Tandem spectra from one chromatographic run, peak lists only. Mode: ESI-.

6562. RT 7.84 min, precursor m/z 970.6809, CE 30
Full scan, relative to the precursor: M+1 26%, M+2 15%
strong (>30%): 930.689
medium (5-30%): 824.725 202.079 203.087 931.689

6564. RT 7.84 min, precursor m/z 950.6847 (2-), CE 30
strong (>30%): 930.690
medium (5-30%): 877.708 931.191 202.079 203.086 931.688

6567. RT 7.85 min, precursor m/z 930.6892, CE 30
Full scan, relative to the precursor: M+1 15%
strong (>30%): 824.725 930.689
medium (5-30%): 877.708 718.761 202.079 203.087 825.726

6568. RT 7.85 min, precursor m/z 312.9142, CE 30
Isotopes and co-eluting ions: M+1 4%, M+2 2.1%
strong (>30%): 202.079 203.086
medium (5-30%): 188.939 201.071 206.950
weak (<5%): 206.912 228.932

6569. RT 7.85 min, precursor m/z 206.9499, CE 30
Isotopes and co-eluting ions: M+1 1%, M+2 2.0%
strong (>30%): 202.079 203.086
medium (5-30%): 201.071

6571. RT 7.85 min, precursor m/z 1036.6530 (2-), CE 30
strong (>30%): 1036.654 930.690
medium (5-30%): 983.672
weak (<5%): 1001.334 824.725 931.693 202.079 984.172

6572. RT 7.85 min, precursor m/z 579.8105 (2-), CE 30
strong (>30%): 559.814 506.832
medium (5-30%): 400.867 612.797 718.761 202.079 560.315 203.087 554.833
weak (<5%): 560.817

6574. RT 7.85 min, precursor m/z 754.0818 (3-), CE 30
strong (>30%): 754.083 718.761 202.079 1036.657
medium (5-30%): 203.086 983.671 930.690 683.440 719.098 188.939 1089.645 877.704 719.426 400.870 726.754 734.730 201.071 1037.154
weak (<5%): 931.187 719.765 719.267 824.724

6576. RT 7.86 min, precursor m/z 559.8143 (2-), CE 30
strong (>30%): 400.867 506.832 612.796 559.814 718.761 202.079
medium (5-30%): 203.086 824.724 188.939 294.904 930.687 1036.658 312.915 613.800
weak (<5%): 507.835 507.329 206.950

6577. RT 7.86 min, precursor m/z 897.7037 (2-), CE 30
strong (>30%): 877.706
medium (5-30%): 824.724 878.198 202.079 878.702 203.086
weak (<5%): 825.224

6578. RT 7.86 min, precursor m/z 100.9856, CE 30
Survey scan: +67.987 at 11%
strong (>30%): 56.996
medium (5-30%): 60.993

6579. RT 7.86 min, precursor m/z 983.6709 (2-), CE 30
strong (>30%): 983.672 930.690
medium (5-30%): 202.079 877.708 203.086 931.184 931.686
weak (<5%): 971.337 936.012 201.071 878.208

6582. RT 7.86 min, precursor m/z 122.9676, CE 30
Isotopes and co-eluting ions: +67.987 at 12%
strong (>30%): 56.996 122.968
medium (5-30%): 80.012
weak (<5%): 59.985

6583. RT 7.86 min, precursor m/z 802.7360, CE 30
strong (>30%): 202.079 718.761 203.086
medium (5-30%): 754.082 789.404 201.071 612.796 188.939 771.752 754.420 754.756
weak (<5%): 400.869 719.764

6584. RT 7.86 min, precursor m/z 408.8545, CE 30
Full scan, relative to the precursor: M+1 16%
strong (>30%): 202.079 203.087 400.868
medium (5-30%): 294.904 312.914 188.940 201.072 310.879 206.949

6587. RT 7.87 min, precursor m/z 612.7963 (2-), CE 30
strong (>30%): 506.832 612.797
medium (5-30%): 400.867 559.815 202.079 718.760
weak (<5%): 203.087

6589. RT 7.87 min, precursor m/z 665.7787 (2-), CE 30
strong (>30%): 612.796 665.779
medium (5-30%): 559.814 202.079 400.868 613.298 824.727 203.087 718.762 506.833 930.692
weak (<5%): 613.800

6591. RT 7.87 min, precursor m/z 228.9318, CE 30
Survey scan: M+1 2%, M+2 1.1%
strong (>30%): 188.939 206.950
medium (5-30%): 202.079 162.960 203.086

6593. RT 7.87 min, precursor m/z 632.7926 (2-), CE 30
strong (>30%): 612.797 559.814
medium (5-30%): 613.297 400.867 202.079 506.832 824.725 718.763

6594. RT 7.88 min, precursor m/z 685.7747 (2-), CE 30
strong (>30%): 665.778 612.796
medium (5-30%): 666.278 202.079
weak (<5%): 613.297

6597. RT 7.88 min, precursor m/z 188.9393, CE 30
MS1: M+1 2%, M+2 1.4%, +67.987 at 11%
strong (>30%): 188.939 56.996
medium (5-30%): 162.960

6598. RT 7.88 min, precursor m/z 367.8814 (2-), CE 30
strong (>30%): 400.867 294.903 312.914
medium (5-30%): 188.939 202.079 506.832 334.896 206.950 203.086 612.796 228.932 401.871

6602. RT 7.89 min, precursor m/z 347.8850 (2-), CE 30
strong (>30%): 400.867 188.939 294.904 312.914 206.950
medium (5-30%): 202.079 203.086 506.832
weak (<5%): 401.871

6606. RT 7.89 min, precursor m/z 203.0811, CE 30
strong (>30%): 162.960
medium (5-30%): 56.996 140.978 122.968

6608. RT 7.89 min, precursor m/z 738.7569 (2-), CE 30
strong (>30%): 718.760 665.779
medium (5-30%): 719.261 202.079 719.763
weak (<5%): 612.797 666.278

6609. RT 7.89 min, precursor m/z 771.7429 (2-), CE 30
strong (>30%): 718.761 771.743
medium (5-30%): 665.779 719.262 202.079 1460.510 203.087 719.761
weak (<5%): 612.797

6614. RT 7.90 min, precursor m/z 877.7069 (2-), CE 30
strong (>30%): 824.725 877.707
medium (5-30%): 771.743 202.079 825.226 203.086 865.371 825.730 830.049

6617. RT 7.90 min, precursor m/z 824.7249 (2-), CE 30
strong (>30%): 824.725 718.760
medium (5-30%): 771.743 202.079
weak (<5%): 612.795 203.086 789.397 719.763 772.242

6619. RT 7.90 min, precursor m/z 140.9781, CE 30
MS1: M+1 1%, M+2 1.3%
strong (>30%): 56.996 140.978 60.993 74.994

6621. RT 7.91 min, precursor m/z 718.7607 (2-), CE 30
strong (>30%): 718.760 612.796 665.778
medium (5-30%): 202.079 666.278 203.087
weak (<5%): 506.833 613.801 930.692 1354.545 400.871

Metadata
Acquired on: Thermo Orbitrap Exploris 120
Study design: Untargeted metabolomics of wild-type and CRISPR TIGAR-knockout HT-29 Cl.16E goblet-like colon cells grown in bicarbonate-free DMEM with dialyzed serum. The design compares knockout with wild type, three biological replicates each, to see effects on the pentose phosphate pathway.
Run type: pooled QC
Run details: material: Tumor cells; chromatography: HILIC; ACQUITY UPLC BEH Amide (150 x 2.1 mm, 1.7 μm)
Project: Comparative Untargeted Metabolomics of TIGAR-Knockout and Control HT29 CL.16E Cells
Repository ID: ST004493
